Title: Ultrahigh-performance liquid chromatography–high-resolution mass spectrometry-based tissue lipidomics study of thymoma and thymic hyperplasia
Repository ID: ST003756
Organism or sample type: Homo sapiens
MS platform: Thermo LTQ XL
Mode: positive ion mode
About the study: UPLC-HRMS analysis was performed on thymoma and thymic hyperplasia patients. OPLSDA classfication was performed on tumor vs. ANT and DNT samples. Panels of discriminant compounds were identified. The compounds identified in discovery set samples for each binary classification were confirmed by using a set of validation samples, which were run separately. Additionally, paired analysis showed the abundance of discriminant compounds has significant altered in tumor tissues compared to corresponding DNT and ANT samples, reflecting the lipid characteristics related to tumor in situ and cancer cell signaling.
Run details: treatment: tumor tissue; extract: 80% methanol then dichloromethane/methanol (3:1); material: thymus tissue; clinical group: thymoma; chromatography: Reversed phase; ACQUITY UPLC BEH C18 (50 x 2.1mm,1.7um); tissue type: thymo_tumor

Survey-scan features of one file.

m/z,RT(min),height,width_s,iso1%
850.538,8.08,1.7e4,7,-
734.971,8.08,1.4e4,10,-
756.551,8.10,6.7e4,11,-
840.563,8.10,4.9e4,12,-
769.609,8.10,3.8e4,8,-
735.473,8.10,3.8e4,8,-
200.093,8.10,3.3e4,5,-
163.240,8.10,3.3e4,9,-
183.770,8.10,2.5e4,10,-
734.897,8.10,2.2e4,11,98
733.568,8.10,2.2e4,10,-
735.144,8.10,1.4e4,6,-
735.522,8.11,8.9e4,11,26
183.645,8.11,7.6e4,15,-
166.019,8.11,6.1e4,3,-
750.561,8.11,4.2e4,3,-
734.275,8.11,2.5e4,7,122
664.457,8.11,2.4e4,11,-
735.103,8.11,2.1e4,4,186
734.959,8.11,2.0e4,8,82
734.999,8.11,1.9e4,9,-
734.915,8.11,1.8e4,7,-
551.300,8.11,1.5e4,9,-
735.094,8.11,1.5e4,5,-
734.982,8.11,1.4e4,8,-
740.387,8.11,1.3e4,12,-
735.163,8.11,1.3e4,5,-
114.066,8.11,1.3e4,34,-
890.609,8.11,1.3e4,6,-
818.521,8.11,1.3e4,7,-
735.494,8.13,4.8e4,11,-
183.896,8.13,3.4e4,14,-
163.128,8.13,3.4e4,9,-
734.810,8.13,3.4e4,10,-
734.315,8.13,2.7e4,9,89
734.862,8.13,2.3e4,14,-
734.299,8.13,1.9e4,6,-
736.889,8.13,1.8e4,13,-
734.907,8.13,1.4e4,11,-
734.660,8.14,9.7e4,10,34
734.477,8.14,8.3e4,8,-
166.131,8.14,8.2e4,8,-
186.854,8.14,3.7e4,14,-
734.325,8.14,2.4e4,10,107
734.947,8.14,2.3e4,11,136
802.573,8.14,1.7e4,13,-
728.826,8.14,1.6e4,10,-
735.152,8.14,1.4e4,10,-
847.638,8.14,1.4e4,15,-
166.020,8.16,1.0e5,6,-
734.653,8.16,7.3e4,11,61
734.441,8.16,6.1e4,10,67
200.098,8.16,5.5e4,6,-
735.634,8.16,5.0e4,13,36
429.421,8.16,3.5e4,11,-
735.411,8.16,2.4e4,11,-
186.976,8.16,1.8e4,15,-
876.553,8.16,1.7e4,6,-
166.242,8.16,1.5e4,6,-
734.514,8.17,1.3e5,5,45
752.561,8.17,7.5e4,10,69
734.484,8.17,7.4e4,10,39
735.641,8.17,6.3e4,12,-
760.719,8.17,6.1e4,17,44
734.695,8.17,5.6e4,10,40
760.421,8.17,4.4e4,10,88
734.734,8.17,3.0e4,9,-
761.193,8.17,2.2e4,9,-
200.101,8.17,1.9e4,25,-
186.983,8.17,1.8e4,10,-
734.921,8.17,1.7e4,8,-
734.507,8.18,1.2e5,11,50
761.651,8.18,7.7e4,7,-
198.227,8.18,7.6e4,11,-
800.375,8.18,3.2e4,20,-
966.197,8.18,2.8e4,5,-
761.252,8.18,2.2e4,10,-
618.368,8.18,2.1e4,5,-
315.494,8.18,1.9e4,10,-
760.940,8.18,1.8e4,18,-
241.550,8.18,1.7e4,9,-
761.997,8.18,1.7e4,7,-
198.310,8.18,1.5e4,14,-
760.477,8.20,9.8e4,5,-
761.470,8.20,5.2e4,14,-
760.800,8.20,3.2e4,24,-
760.320,8.20,2.7e4,13,-
760.262,8.20,1.8e4,10,-
735.018,8.20,1.8e4,11,-
792.908,8.20,1.7e4,14,-
760.663,8.21,1.0e5,9,49
760.745,8.21,5.8e4,15,44
760.433,8.21,5.7e4,16,72
760.892,8.21,3.7e4,20,70
768.604,8.21,3.2e4,4,-
760.285,8.21,2.8e4,5,-
761.419,8.21,2.1e4,9,123
760.869,8.23,3.5e4,5,-
760.854,8.23,2.9e4,17,89
798.540,8.23,2.2e4,50,-
761.707,8.24,3.8e4,17,-
761.016,8.24,3.2e4,8,-
760.234,8.24,2.7e4,12,-
761.007,8.24,2.5e4,10,79
763.027,8.24,2.5e4,23,-
761.854,8.24,2.1e4,8,-
760.211,8.24,2.1e4,8,-
761.027,8.24,2.1e4,10,103
760.180,8.24,2.0e4,10,-
169.132,8.24,2.0e4,10,-
731.628,8.24,2.0e4,7,-
702.534,8.24,1.9e4,9,-
760.105,8.24,1.6e4,6,-
760.511,8.26,1.2e5,14,45
168.910,8.26,1.0e5,7,-
761.526,8.26,8.6e4,14,-
169.022,8.26,8.5e4,8,-
760.444,8.26,8.1e4,15,35
761.686,8.26,4.9e4,13,-
760.822,8.26,3.7e4,14,70
760.932,8.26,3.4e4,14,118
760.950,8.26,2.5e4,6,114
760.304,8.26,2.1e4,10,143
760.995,8.26,2.1e4,10,93
761.300,8.26,2.0e4,3,-
315.501,8.26,1.6e4,3,-
762.721,8.26,1.6e4,9,-
760.667,8.27,1.0e5,23,-
761.642,8.27,9.5e4,16,32
760.695,8.27,7.7e4,32,-
760.463,8.27,7.0e4,13,62
760.346,8.27,3.6e4,10,119
760.832,8.27,3.5e4,14,74
760.877,8.27,3.5e4,6,-
190.274,8.27,3.3e4,14,-
760.973,8.27,3.0e4,11,-
760.078,8.27,2.0e4,4,195
766.715,8.27,1.9e4,16,-
761.262,8.27,1.8e4,10,-
761.530,8.29,7.7e4,22,-
760.840,8.29,4.2e4,12,47
760.336,8.29,3.4e4,17,125
760.271,8.29,2.8e4,25,-
760.862,8.29,2.5e4,13,108
760.964,8.29,2.1e4,11,80
760.243,8.29,1.9e4,19,-
762.709,8.29,1.2e4,6,-
200.095,8.30,6.4e4,24,-
760.807,8.30,3.7e4,17,46
761.412,8.30,2.4e4,22,-
844.536,8.30,1.6e4,15,-
283.742,8.32,1.1e5,76,-
190.149,8.32,1.0e5,24,15
198.227,8.32,8.8e4,9,-
760.360,8.32,4.4e4,17,176
190.399,8.32,4.3e4,24,-
761.733,8.32,3.5e4,13,-
761.354,8.32,3.1e4,12,169
811.505,8.32,3.0e4,17,-
761.812,8.32,2.3e4,9,-
765.598,8.32,2.1e4,11,-
761.171,8.32,1.6e4,12,-
283.839,8.32,1.5e4,46,-
810.550,8.33,1.2e5,13,56
810.659,8.33,9.3e4,16,-
198.228,8.33,8.2e4,24,-
174.578,8.33,3.2e4,9,-
635.543,8.33,2.9e4,21,-
760.287,8.33,2.9e4,13,-
760.984,8.33,2.6e4,6,-
283.645,8.33,1.6e4,57,-
760.501,8.34,1.0e5,20,-
814.610,8.34,8.5e4,12,-
810.702,8.34,5.5e4,4,-
810.488,8.34,3.6e4,6,-
196.252,8.34,3.3e4,13,-
760.325,8.34,3.2e4,17,-
736.595,8.34,3.1e4,9,-
760.310,8.34,2.8e4,22,-
810.388,8.34,2.7e4,13,159
730.540,8.34,1.8e4,10,-
761.045,8.34,1.8e4,8,140
707.579,8.34,1.4e4,12,-
810.667,8.36,1.2e5,12,54
810.539,8.36,8.8e4,12,42
760.703,8.36,6.5e4,6,56
200.099,8.36,5.9e4,12,-
810.511,8.36,5.8e4,5,49
839.624,8.36,5.7e4,15,-
727.549,8.36,4.7e4,15,-
810.436,8.36,3.4e4,8,86
273.494,8.36,3.3e4,29,-
760.358,8.36,3.2e4,28,-
811.689,8.36,2.9e4,12,-
761.741,8.36,2.7e4,17,-
174.467,8.36,2.3e4,10,-
196.383,8.36,1.6e4,11,-
811.563,8.37,1.1e5,15,32
760.512,8.37,7.9e4,8,-
811.681,8.37,4.5e4,15,-
